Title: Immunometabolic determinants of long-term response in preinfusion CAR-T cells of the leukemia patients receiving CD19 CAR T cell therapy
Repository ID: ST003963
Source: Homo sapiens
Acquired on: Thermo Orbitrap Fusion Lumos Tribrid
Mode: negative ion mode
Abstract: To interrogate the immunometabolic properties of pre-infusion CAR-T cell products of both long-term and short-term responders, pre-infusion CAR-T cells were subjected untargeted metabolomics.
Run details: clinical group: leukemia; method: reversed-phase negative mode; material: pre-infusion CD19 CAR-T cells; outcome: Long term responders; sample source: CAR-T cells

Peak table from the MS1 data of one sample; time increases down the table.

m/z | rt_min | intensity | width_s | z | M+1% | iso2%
568.9864 | 10.93 | 5.2e4 | 9 | - | - | -
641.0252 | 10.93 | 4.7e4 | 6 | - | - | -
282.9820 | 10.93 | 4.7e4 | 26 | - | - | -
639.0302 | 10.94 | 5.7e4 | 11 | - | - | -
464.9812 | 10.94 | 4.7e4 | 22 | - | - | -
201.6861 | 10.94 | 3.1e5 | 5 | - | - | -
202.0522 | 10.94 | 2.1e5 | 7 | - | - | -
202.0015 | 10.94 | 1.1e5 | 4 | - | - | -
808.2860 | 10.94 | 1.0e5 | 7 | - | - | -
613.0138 | 10.94 | 9.3e4 | 7 | - | - | -
625.0132 | 10.94 | 7.1e4 | 52 | - | - | -
627.0088 | 10.94 | 6.2e4 | 3 | - | - | -
725.0433 | 10.94 | 5.6e4 | 14 | - | - | -
747.0426 | 10.94 | 4.7e4 | 6 | - | - | -
689.0265 | 10.96 | 5.7e4 | 15 | - | - | -
202.0444 | 11.01 | 1.4e5 | 6 | - | - | -
202.0384 | 11.04 | 1.2e5 | 7 | - | - | -
202.0995 | 11.09 | 3.2e5 | 5 | - | - | -
627.0300 | 11.09 | 7.3e4 | 6 | - | - | -
591.0290 | 11.09 | 5.9e4 | 7 | - | - | -
631.0033 | 11.09 | 5.0e4 | 8 | - | - | -
579.0087 | 11.09 | 4.9e4 | 8 | - | - | -
657.0203 | 11.09 | 4.5e4 | 6 | - | - | -
808.3124 | 11.11 | 1.6e5 | 9 | - | - | -
201.0733 | 11.11 | 5.9e4 | 5 | - | - | -
721.0333 | 11.11 | 5.0e4 | 4 | - | - | -
224.9993 | 11.15 | 4.8e4 | 6 | - | - | -
202.0741 | 11.17 | 5.1e4 | 9 | - | - | -
808.3127 | 11.19 | 1.3e5 | 6 | - | - | -
645.0210 | 11.19 | 5.1e4 | 18 | - | - | -
725.0441 | 11.19 | 5.0e4 | 9 | - | - | -
757.0484 | 11.19 | 4.8e4 | 4 | - | - | -
202.0994 | 11.20 | 3.5e5 | 2 | - | - | -
202.4726 | 11.20 | 2.9e5 | 3 | - | - | -
572.9993 | 11.20 | 1.0e5 | 10 | - | - | -
761.0236 | 11.20 | 7.6e4 | 9 | - | - | -
715.0391 | 11.20 | 6.0e4 | 22 | - | - | -
591.0104 | 11.20 | 6.0e4 | 9 | - | - | -
178.2923 | 11.20 | 5.9e4 | 17 | - | - | -
653.0077 | 11.20 | 5.5e4 | 24 | - | - | -
599.0362 | 11.20 | 5.1e4 | 11 | - | - | -
462.9846 | 11.20 | 4.7e4 | 25 | - | - | -
665.0061 | 11.24 | 9.0e4 | 6 | - | - | -
394.9783 | 11.24 | 5.2e4 | 11 | - | - | -
571.0227 | 11.24 | 5.2e4 | 7 | - | - | -
202.0458 | 11.25 | 2.6e5 | 3 | - | - | -
201.6817 | 11.26 | 2.2e5 | 6 | - | - | -
202.1056 | 11.26 | 1.9e5 | 6 | - | - | -
808.2850 | 11.26 | 8.4e4 | 3 | - | - | -
667.0238 | 11.28 | 5.2e4 | 29 | - | - | -
201.6851 | 11.30 | 3.3e5 | 3 | - | - | -
194.9069 | 11.30 | 5.4e4 | 3 | - | - | -
311.1691 | 11.30 | 1.9e5 | 2 | - | - | -
605.0055 | 11.30 | 1.1e5 | 5 | - | - | -
679.0217 | 11.30 | 9.5e4 | 11 | - | - | -
701.0240 | 11.30 | 7.8e4 | 5 | - | - | -
733.0306 | 11.30 | 7.3e4 | 11 | - | - | -
633.0003 | 11.30 | 7.3e4 | 3 | - | - | -
775.0387 | 11.30 | 7.0e4 | 4 | - | - | -
532.9866 | 11.30 | 5.9e4 | 13 | - | - | -
534.9843 | 11.30 | 5.8e4 | 16 | - | - | -
600.9937 | 11.30 | 5.7e4 | 22 | - | - | -
536.9994 | 11.30 | 5.6e4 | 28 | - | - | -
657.0199 | 11.30 | 5.4e4 | 11 | - | - | -
520.9865 | 11.30 | 5.4e4 | 7 | - | - | -
610.9962 | 11.30 | 4.9e4 | 7 | - | - | -
607.0230 | 11.30 | 4.9e4 | 6 | - | - | -
454.9780 | 11.30 | 4.6e4 | 3 | - | - | -
655.0017 | 11.30 | 4.5e4 | 5 | - | - | -
202.1087 | 11.31 | 1.6e5 | 3 | - | - | -
808.3127 | 11.31 | 1.4e5 | 8 | - | - | -
201.9990 | 11.34 | 1.5e5 | 4 | - | - | -
202.1174 | 11.34 | 8.1e4 | 7 | - | - | -
783.0281 | 11.34 | 4.6e4 | 6 | - | - | -
202.0488 | 11.36 | 1.3e5 | 4 | - | - | -
631.0034 | 11.37 | 4.9e4 | 11 | - | - | -
675.0108 | 11.37 | 4.6e4 | 8 | - | - | -
622.9958 | 11.37 | 4.5e4 | 6 | - | - | -
118.9271 | 11.42 | 9.0e4 | 14 | - | - | -
804.5738 | 11.46 | 7.5e4 | 5 | - | - | -
808.2855 | 11.46 | 6.7e4 | 9 | - | - | -
897.6000 | 11.46 | 6.2e4 | 5 | - | - | -
698.9118 | 11.46 | 5.6e4 | 13 | - | - | -
579.0093 | 11.46 | 5.4e4 | 9 | - | - | -
617.0257 | 11.46 | 4.8e4 | 10 | - | - | -
807.0461 | 11.46 | 4.7e4 | 6 | - | - | -
201.9082 | 11.49 | 5.7e4 | 14 | - | - | -
254.9876 | 11.49 | 4.8e4 | 12 | - | - | -
558.9838 | 11.53 | 4.6e4 | 10 | - | - | -
327.1807 | 11.53 | 4.6e4 | 5 | - | - | -
202.4741 | 11.54 | 3.1e5 | 7 | - | - | -
201.3519 | 11.54 | 2.4e5 | 2 | - | - | -
118.9271 | 11.54 | 1.2e5 | 7 | - | - | -
729.0200 | 11.58 | 9.1e4 | 16 | - | - | -
265.1482 | 11.58 | 5.7e4 | 5 | - | - | -
178.2927 | 11.59 | 9.5e4 | 7 | - | - | -
201.6858 | 11.62 | 3.1e5 | 5 | - | - | -
897.5993 | 11.62 | 8.4e4 | 5 | - | - | -
201.0735 | 11.62 | 8.1e4 | 8 | - | - | -
645.0212 | 11.62 | 7.2e4 | 8 | - | - | -
379.2163 | 11.62 | 6.7e4 | 5 | - | - | -
622.9972 | 11.62 | 6.4e4 | 6 | - | - | -
643.0056 | 11.62 | 5.3e4 | 3 | - | - | -
559.0030 | 11.62 | 5.1e4 | 18 | - | - | -
610.9968 | 11.62 | 5.0e4 | 4 | - | - | -
595.4106 | 11.62 | 4.8e4 | 10 | - | - | -
815.0327 | 11.62 | 4.8e4 | 7 | - | - | -
169.0089 | 11.62 | 4.6e4 | 7 | - | - | -
200.8605 | 11.64 | 9.4e4 | 51 | - | - | -
594.4126 | 11.66 | 1.4e5 | 21 | - | - | -
801.0172 | 11.66 | 6.9e4 | 10 | - | - | -
682.9963 | 11.66 | 6.8e4 | 11 | - | - | -
719.0147 | 11.66 | 6.7e4 | 16 | - | - | -
819.5516 | 11.66 | 6.5e4 | 6 | - | - | -
687.0093 | 11.66 | 6.5e4 | 12 | - | - | -
769.0133 | 11.66 | 6.2e4 | 6 | - | - | -
588.9936 | 11.66 | 6.2e4 | 14 | - | - | -
579.0098 | 11.66 | 6.1e4 | 3 | - | - | -
520.9875 | 11.66 | 6.0e4 | 7 | - | - | -
631.0041 | 11.66 | 6.0e4 | 11 | - | - | -
401.0237 | 11.66 | 5.3e4 | 5 | - | - | -
311.0141 | 11.66 | 5.1e4 | 11 | - | - | -
451.0399 | 11.66 | 5.0e4 | 7 | - | - | -
532.9870 | 11.66 | 4.8e4 | 10 | - | - | -
747.0100 | 11.67 | 7.2e4 | 7 | - | - | -
568.9875 | 11.67 | 5.8e4 | 17 | - | - | -
201.9989 | 11.68 | 2.2e5 | 3 | - | - | -
397.0306 | 11.70 | 5.4e4 | 5 | - | - | -
282.9823 | 11.70 | 5.2e4 | 5 | - | - | -
697.0126 | 11.71 | 8.1e4 | 10 | - | - | -
783.0250 | 11.71 | 7.8e4 | 10 | - | - | -
598.9972 | 11.71 | 7.7e4 | 19 | - | - | -
595.0027 | 11.71 | 7.4e4 | 10 | - | - | -
811.0214 | 11.71 | 7.4e4 | 7 | - | - | -
501.0372 | 11.71 | 7.3e4 | 11 | - | - | -
590.9899 | 11.71 | 7.1e4 | 13 | - | - | -
224.9997 | 11.72 | 8.5e4 | 11 | - | - | -
187.9422 | 11.72 | 6.8e4 | 7 | - | - | -
139.0014 | 11.72 | 5.9e4 | 4 | - | - | -
297.0176 | 11.72 | 5.3e4 | 6 | - | - | -
128.9971 | 11.74 | 1.4e5 | 17 | - | - | -
409.0129 | 11.74 | 1.4e5 | 16 | - | - | -
441.0193 | 11.74 | 1.3e5 | 13 | - | - | -
569.0259 | 11.74 | 1.1e5 | 7 | - | - | -
235.0001 | 11.74 | 1.0e5 | 11 | - | - | -
585.0202 | 11.74 | 1.0e5 | 3 | - | - | -
380.9821 | 11.74 | 9.3e4 | 3 | - | - | -
307.0197 | 11.74 | 5.8e4 | 5 | - | - | -
223.0001 | 11.75 | 1.4e5 | 12 | - | - | -
174.9996 | 11.75 | 1.1e5 | 16 | - | - | -
206.9874 | 11.75 | 9.7e4 | 11 | - | - | -
159.0076 | 11.75 | 8.6e4 | 14 | - | - | -
135.9712 | 11.76 | 1.5e5 | 10 | - | - | -
185.9117 | 11.76 | 1.3e5 | 22 | - | - | -
188.9981 | 11.76 | 1.3e5 | 18 | - | - | -
255.0064 | 11.76 | 1.1e5 | 11 | - | - | -
126.9052 | 11.76 | 1.0e5 | 10 | - | - | -
127.0015 | 11.76 | 8.9e4 | 48 | - | - | -
655.0036 | 11.76 | 7.5e4 | 14 | - | - | -
558.9844 | 11.76 | 6.8e4 | 12 | - | - | -
551.0354 | 11.76 | 6.6e4 | 9 | - | - | -
152.9972 | 11.77 | 1.8e5 | 19 | - | - | -
265.0109 | 11.77 | 1.6e5 | 10 | - | - | -
333.0180 | 11.77 | 1.6e5 | 15 | - | - | -
287.0131 | 11.77 | 1.1e5 | 10 | - | - | -
357.0175 | 11.77 | 7.9e4 | 15 | - | - | -
625.0137 | 11.77 | 7.6e4 | 6 | - | - | -
170.9879 | 11.78 | 3.2e5 | 17 | - | - | -
339.0085 | 11.78 | 3.2e5 | 14 | - | - | -
314.9909 | 11.78 | 1.7e5 | 12 | - | - | -
210.9860 | 11.78 | 1.7e5 | 7 | - | - | -
377.0060 | 11.78 | 1.7e5 | 14 | - | - | -
395.0151 | 11.78 | 1.4e5 | 17 | - | - | -
231.0057 | 11.78 | 1.2e5 | 14 | - | - | -
191.0140 | 11.78 | 1.0e5 | 10 | - | - | -
297.0176 | 11.78 | 9.3e4 | 3 | - | - | -
555.0311 | 11.78 | 9.0e4 | 6 | - | - | -
401.0061 | 11.79 | 3.5e5 | 15 | - | - | -
260.9831 | 11.79 | 3.3e5 | 8 | - | - | -
307.0022 | 11.79 | 3.2e5 | 14 | - | - | -
430.9971 | 11.79 | 3.1e5 | 14 | - | - | -
431.0164 | 11.79 | 2.9e5 | 10 | - | - | -
201.0717 | 11.79 | 2.9e5 | 13 | - | - | -
161.0109 | 11.79 | 2.9e5 | 8 | - | - | -
180.9757 | 11.79 | 2.9e5 | 6 | - | - | -
421.0130 | 11.79 | 2.8e5 | 14 | - | - | -
413.0063 | 11.79 | 2.6e5 | 15 | - | - | -
298.9961 | 11.79 | 2.6e5 | 14 | - | - | -
292.9874 | 11.79 | 2.6e5 | 10 | - | - | -
434.9915 | 11.79 | 2.5e5 | 14 | - | - | -
453.0006 | 11.79 | 2.5e5 | 14 | - | - | -
283.0015 | 11.79 | 2.5e5 | 13 | - | - | -
246.9838 | 11.79 | 2.5e5 | 12 | - | - | -
220.9848 | 11.79 | 2.4e5 | 15 | - | - | -
456.9945 | 11.79 | 2.2e5 | 12 | - | - | -
234.9841 | 11.79 | 2.1e5 | 13 | - | - | -
161.9140 | 11.79 | 2.1e5 | 12 | - | - | -
344.9817 | 11.79 | 2.1e5 | 13 | - | - | -
501.0007 | 11.79 | 2.0e5 | 14 | - | - | -
201.0003 | 11.79 | 2.0e5 | 13 | - | - | -
371.0154 | 11.79 | 2.0e5 | 14 | - | - | -
222.9843 | 11.79 | 1.9e5 | 6 | - | - | -
233.0049 | 11.79 | 1.9e5 | 14 | - | - | -
158.9879 | 11.79 | 1.9e5 | 14 | - | - | -
394.9978 | 11.79 | 1.9e5 | 14 | - | - | -
250.9789 | 11.79 | 1.9e5 | 12 | - | - | -
453.0194 | 11.79 | 1.8e5 | 14 | - | - | -
411.0098 | 11.79 | 1.8e5 | 15 | - | - | -
312.9925 | 11.79 | 1.8e5 | 12 | - | - | -
248.9968 | 11.79 | 1.7e5 | 7 | - | - | -
443.0162 | 11.79 | 1.6e5 | 14 | - | - | -
414.9859 | 11.79 | 1.6e5 | 12 | - | - | -
257.0055 | 11.79 | 1.6e5 | 10 | - | - | -
280.9856 | 11.79 | 1.6e5 | 15 | - | - | -
495.0296 | 11.79 | 1.5e5 | 14 | - | - | -
484.9889 | 11.79 | 1.5e5 | 12 | - | - | -
427.0218 | 11.79 | 1.4e5 | 15 | - | - | -
332.9829 | 11.79 | 1.4e5 | 9 | - | - | -
429.0190 | 11.79 | 1.4e5 | 14 | - | - | -
435.0276 | 11.79 | 1.4e5 | 16 | - | - | -
196.9862 | 11.79 | 1.4e5 | 15 | - | - | -
267.0071 | 11.79 | 1.4e5 | 10 | - | - | -
567.0109 | 11.79 | 1.3e5 | 13 | - | - | -
274.9789 | 11.79 | 1.3e5 | 6 | - | - | -
146.0000 | 11.79 | 1.2e5 | 6 | - | - | -
461.0255 | 11.79 | 1.2e5 | 14 | - | - | -
199.0223 | 11.79 | 1.2e5 | 3 | - | - | -
164.9969 | 11.79 | 1.2e5 | 19 | - | - | -
442.9799 | 11.79 | 1.1e5 | 8 | - | - | -
537.0006 | 11.79 | 1.1e5 | 15 | - | - | -
118.9271 | 11.79 | 1.0e5 | 18 | - | - | -
501.0372 | 11.79 | 9.7e4 | 5 | - | - | -
500.9830 | 11.79 | 9.2e4 | 6 | - | - | -
120.9909 | 11.79 | 9.1e4 | 10 | - | - | -
534.9849 | 11.79 | 9.1e4 | 13 | - | - | -
168.9927 | 11.79 | 8.5e4 | 10 | - | - | -
316.9872 | 11.80 | 3.4e5 | 11 | - | - | -
410.1628 | 11.80 | 3.2e5 | 4 | - | - | -
319.0025 | 11.80 | 3.2e5 | 14 | - | - | -
236.9799 | 11.80 | 3.0e5 | 12 | - | - | -
389.0065 | 11.80 | 2.9e5 | 13 | - | - | -
380.9997 | 11.80 | 2.8e5 | 14 | - | - | -
399.0097 | 11.80 | 2.8e5 | 13 | - | - | -
398.9910 | 11.80 | 2.7e5 | 12 | - | - | -
350.9902 | 11.80 | 2.7e5 | 14 | - | - | -
186.9830 | 11.80 | 2.7e5 | 12 | - | - | -
429.0008 | 11.80 | 2.7e5 | 11 | - | - | -
808.2859 | 11.80 | 2.7e5 | 5 | - | - | -
286.9962 | 11.80 | 2.6e5 | 14 | - | - | -
209.0036 | 11.80 | 2.6e5 | 17 | - | - | -
328.9873 | 11.80 | 2.5e5 | 11 | - | - | -
240.9911 | 11.80 | 2.4e5 | 14 | - | - | -
343.0023 | 11.80 | 2.4e5 | 11 | - | - | -
190.9941 | 11.80 | 2.3e5 | 16 | - | - | -
214.9940 | 11.80 | 2.3e5 | 15 | - | - | -
363.0087 | 11.80 | 2.3e5 | 14 | - | - | -
208.9839 | 11.80 | 2.2e5 | 15 | - | - | -
378.9847 | 11.80 | 2.1e5 | 10 | - | - | -
352.9885 | 11.80 | 2.1e5 | 14 | - | - | -
494.9924 | 11.80 | 2.1e5 | 8 | - | - | -
444.9948 | 11.80 | 2.1e5 | 15 | - | - | -
229.9013 | 11.80 | 1.9e5 | 21 | - | - | -
355.0026 | 11.80 | 1.8e5 | 15 | - | - | -
281.0044 | 11.80 | 1.8e5 | 14 | - | - | -
346.9969 | 11.80 | 1.8e5 | 14 | - | - | -
485.0068 | 11.80 | 1.8e5 | 14 | - | - | -
301.0113 | 11.80 | 1.8e5 | 14 | - | - | -
238.9814 | 11.80 | 1.7e5 | 11 | - | - | -
598.9974 | 11.80 | 1.7e5 | 5 | - | - | -
535.0042 | 11.80 | 1.7e5 | 14 | - | - | -
345.0001 | 11.80 | 1.7e5 | 14 | - | - | -
407.0153 | 11.80 | 1.6e5 | 9 | - | - | -
387.0089 | 11.80 | 1.6e5 | 12 | - | - | -
381.0191 | 11.80 | 1.6e5 | 16 | - | - | -
272.9811 | 11.80 | 1.6e5 | 12 | - | - | -
271.0013 | 11.80 | 1.6e5 | 15 | - | - | -
416.9824 | 11.80 | 1.5e5 | 12 | - | - | -
361.0120 | 11.80 | 1.5e5 | 15 | - | - | -
615.0114 | 11.80 | 1.5e5 | 13 | - | - | -
322.9787 | 11.80 | 1.4e5 | 12 | - | - | -
286.9768 | 11.80 | 1.4e5 | 11 | - | - | -
489.0198 | 11.80 | 1.4e5 | 13 | - | - | -
525.0016 | 11.80 | 1.4e5 | 13 | - | - | -
413.0251 | 11.80 | 1.4e5 | 16 | - | - | -
509.0260 | 11.80 | 1.3e5 | 13 | - | - | -
508.9884 | 11.80 | 1.3e5 | 14 | - | - | -
337.0112 | 11.80 | 1.3e5 | 16 | - | - | -
293.0047 | 11.80 | 1.3e5 | 15 | - | - | -
451.0215 | 11.80 | 1.2e5 | 15 | - | - | -
585.0009 | 11.80 | 1.2e5 | 8 | - | - | -
369.0177 | 11.80 | 1.0e5 | 9 | - | - | -
521.0265 | 11.80 | 1.0e5 | 7 | - | - | -
512.9827 | 11.80 | 9.8e4 | 4 | - | - | -
451.0401 | 11.80 | 9.5e4 | 12 | - | - | -
310.9794 | 11.80 | 9.3e4 | 6 | - | - | -
552.9945 | 11.80 | 8.8e4 | 10 | - | - | -
417.0007 | 11.81 | 3.1e5 | 14 | - | - | -
278.9738 | 11.81 | 3.1e5 | 11 | - | - | -
384.9947 | 11.81 | 2.9e5 | 14 | - | - | -
118.0049 | 11.81 | 2.9e5 | 7 | - | - | -
455.0156 | 11.81 | 2.8e5 | 15 | - | - | -
433.0125 | 11.81 | 2.7e5 | 15 | - | - | -
366.9844 | 11.81 | 2.5e5 | 11 | - | - | -
331.0024 | 11.81 | 2.3e5 | 14 | - | - | -
278.9894 | 11.81 | 2.2e5 | 8 | - | - | -
236.9963 | 11.81 | 2.2e5 | 12 | - | - | -
365.0060 | 11.81 | 2.2e5 | 14 | - | - | -
427.0040 | 11.81 | 2.1e5 | 14 | - | - | -
349.0129 | 11.81 | 2.0e5 | 11 | - | - | -
435.0091 | 11.81 | 2.0e5 | 14 | - | - | -
478.9977 | 11.81 | 2.0e5 | 14 | - | - | -
445.0130 | 11.81 | 2.0e5 | 13 | - | - | -
273.0174 | 11.81 | 2.0e5 | 16 | - | - | -
372.9942 | 11.81 | 1.9e5 | 11 | - | - | -
315.0086 | 11.81 | 1.9e5 | 15 | - | - | -
284.9981 | 11.81 | 1.8e5 | 16 | - | - | -
503.0165 | 11.81 | 1.8e5 | 15 | - | - | -
482.9918 | 11.81 | 1.7e5 | 14 | - | - | -
517.0134 | 11.81 | 1.7e5 | 13 | - | - | -
492.9947 | 11.81 | 1.6e5 | 10 | - | - | -
362.9910 | 11.81 | 1.6e5 | 15 | - | - | -
289.0116 | 11.81 | 1.5e5 | 15 | - | - | -
313.0111 | 11.81 | 1.4e5 | 14 | - | - | -
260.9979 | 11.81 | 1.4e5 | 15 | - | - | -
303.0081 | 11.81 | 1.3e5 | 20 | - | - | -
445.0322 | 11.81 | 1.2e5 | 14 | - | - | -
370.9798 | 11.81 | 1.1e5 | 12 | - | - | -
454.9792 | 11.81 | 1.1e5 | 8 | - | - | -
149.9948 | 11.81 | 9.7e4 | 3 | - | - | -
229.0095 | 11.81 | 9.4e4 | 12 | - | - | -
397.0308 | 11.81 | 9.0e4 | 4 | - | - | -
360.9775 | 11.81 | 8.6e4 | 6 | - | - | -
386.9910 | 11.82 | 3.2e5 | 13 | - | - | -
332.9993 | 11.82 | 3.1e5 | 14 | - | - | -
348.9935 | 11.82 | 3.0e5 | 11 | - | - | -
274.9960 | 11.82 | 3.0e5 | 12 | - | - | -
406.9975 | 11.82 | 3.0e5 | 14 | - | - | -
334.9968 | 11.82 | 2.8e5 | 13 | - | - | -
310.9964 | 11.82 | 2.7e5 | 10 | - | - | -
367.0035 | 11.82 | 2.6e5 | 15 | - | - | -
304.9872 | 11.82 | 2.6e5 | 13 | - | - | -
382.9972 | 11.82 | 2.5e5 | 14 | - | - | -
162.9991 | 11.82 | 2.5e5 | 15 | - | - | -
318.9837 | 11.82 | 2.3e5 | 12 | - | - | -
410.9912 | 11.82 | 2.3e5 | 13 | - | - | -
531.0105 | 11.82 | 2.3e5 | 14 | - | - | -
447.0100 | 11.82 | 2.3e5 | 11 | - | - | -
425.0065 | 11.82 | 2.2e5 | 11 | - | - | -
393.0004 | 11.82 | 2.2e5 | 12 | - | - | -
463.0038 | 11.82 | 2.1e5 | 14 | - | - | -
442.9975 | 11.82 | 2.0e5 | 13 | - | - | -
355.0207 | 11.82 | 2.0e5 | 16 | - | - | -
515.0166 | 11.82 | 2.0e5 | 14 | - | - | -
379.0028 | 11.82 | 2.0e5 | 17 | - | - | -
549.0015 | 11.82 | 1.9e5 | 13 | - | - | -
454.9975 | 11.82 | 1.9e5 | 13 | - | - | -
448.9889 | 11.82 | 1.8e5 | 12 | - | - | -
422.9918 | 11.82 | 1.7e5 | 12 | - | - | -
529.0141 | 11.82 | 1.6e5 | 11 | - | - | -
581.0084 | 11.82 | 1.5e5 | 13 | - | - | -
262.9946 | 11.82 | 1.5e5 | 17 | - | - | -
329.0059 | 11.82 | 1.5e5 | 18 | - | - | -
591.0121 | 11.82 | 1.4e5 | 12 | - | - | -
392.9833 | 11.82 | 1.4e5 | 10 | - | - | -
394.9792 | 11.82 | 1.4e5 | 13 | - | - | -
390.9857 | 11.82 | 1.3e5 | 15 | - | - | -
240.9751 | 11.82 | 1.2e5 | 9 | - | - | -
345.0170 | 11.82 | 1.2e5 | 15 | - | - | -
506.9915 | 11.82 | 1.2e5 | 15 | - | - | -
262.9786 | 11.82 | 1.2e5 | 7 | - | - | -
320.9823 | 11.82 | 1.2e5 | 12 | - | - | -
212.9810 | 11.82 | 1.1e5 | 5 | - | - | -
312.9764 | 11.82 | 1.1e5 | 7 | - | - | -
359.0158 | 11.82 | 8.5e4 | 16 | - | - | -
374.9909 | 11.82 | 3.1e5 | 12 | - | - | -
324.9935 | 11.82 | 2.9e5 | 13 | - | - | -
294.9843 | 11.82 | 2.8e5 | 11 | - | - | -
483.0101 | 11.82 | 2.7e5 | 13 | - | - | -
466.9979 | 11.82 | 2.3e5 | 14 | - | - | -
436.9883 | 11.82 | 2.3e5 | 12 | - | - | -
432.9945 | 11.82 | 2.2e5 | 14 | - | - | -
420.9946 | 11.82 | 2.1e5 | 12 | - | - | -
497.0075 | 11.82 | 2.1e5 | 12 | - | - | -
266.9894 | 11.82 | 1.9e5 | 11 | - | - | -
489.0008 | 11.82 | 1.9e5 | 12 | - | - | -
507.0104 | 11.82 | 1.8e5 | 14 | - | - | -
154.9929 | 11.82 | 1.8e5 | 15 | - | - | -
272.9979 | 11.82 | 1.8e5 | 15 | - | - | -
479.0165 | 11.82 | 1.7e5 | 14 | - | - | -
387.0272 | 11.82 | 1.7e5 | 15 | - | - | -
284.9814 | 11.82 | 1.6e5 | 12 | - | - | -
245.0032 | 11.82 | 1.6e5 | 15 | - | - | -
316.9216 | 11.82 | 1.5e5 | 10 | - | - | -
573.0213 | 11.82 | 1.5e5 | 13 | - | - | -
256.9861 | 11.82 | 1.5e5 | 13 | - | - | -
364.9878 | 11.82 | 1.5e5 | 13 | - | - | -
368.9820 | 11.82 | 1.5e5 | 12 | - | - | -
132.9910 | 11.82 | 1.2e5 | 10 | - | - | -
428.9820 | 11.82 | 1.2e5 | 14 | - | - | -
593.0082 | 11.82 | 1.1e5 | 12 | - | - | -
